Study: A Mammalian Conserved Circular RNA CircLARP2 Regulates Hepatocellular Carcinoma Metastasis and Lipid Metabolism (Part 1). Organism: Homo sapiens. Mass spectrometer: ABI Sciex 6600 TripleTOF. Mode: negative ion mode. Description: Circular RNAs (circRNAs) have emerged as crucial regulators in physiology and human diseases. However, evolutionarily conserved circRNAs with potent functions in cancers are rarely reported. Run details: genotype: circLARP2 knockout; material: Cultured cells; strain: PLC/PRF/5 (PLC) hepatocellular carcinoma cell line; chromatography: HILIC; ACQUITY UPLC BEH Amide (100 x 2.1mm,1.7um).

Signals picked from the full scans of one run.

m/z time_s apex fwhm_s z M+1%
1149.522 325 1.3e3 6 - -
1038.000 325 1.2e3 7 - -
1079.004 325 1.1e3 4 - -
280.978 326 5.9e3 5 - -
591.021 326 5.3e3 6 - -
362.980 326 4.1e3 7 - -
385.815 326 3.9e3 5 - -
690.994 326 3.4e3 10 - -
1173.997 326 3.3e3 5 1 25
282.976 326 2.9e3 6 - -
608.992 326 2.9e3 11 - -
171.136 326 2.7e3 4 - -
198.075 326 2.6e3 10 - -
1164.996 326 1.8e3 6 - -
943.003 326 1.7e3 10 - -
1083.016 326 1.6e3 4 - -
401.010 326 1.4e3 8 - -
198.971 326 1.4e3 4 - -
364.976 326 1.3e3 8 - -
143.989 326 1.1e3 12 - -
1090.973 327 7.0e3 8 1 35
658.000 327 6.5e3 13 1 33
181.010 327 6.3e3 10 - -
696.987 327 3.7e3 7 - -
754.974 327 3.1e3 9 - -
672.979 327 3.1e3 7 - -
299.008 327 2.8e3 9 - -
996.987 327 2.8e3 3 - -
861.001 327 2.6e3 3 - -
1082.986 327 2.1e3 11 - -
568.014 327 1.9e3 8 - -
698.000 327 1.7e3 5 - -
612.068 327 1.6e3 8 - -
673.038 327 1.4e3 6 - -
815.033 327 1.2e3 9 - -
1172.977 327 6.6e3 8 1 28
1008.972 327 6.6e3 8 1 38
926.965 327 5.7e3 3 1 27
99.006 327 5.4e3 12 - -
1000.988 327 3.2e3 4 - -
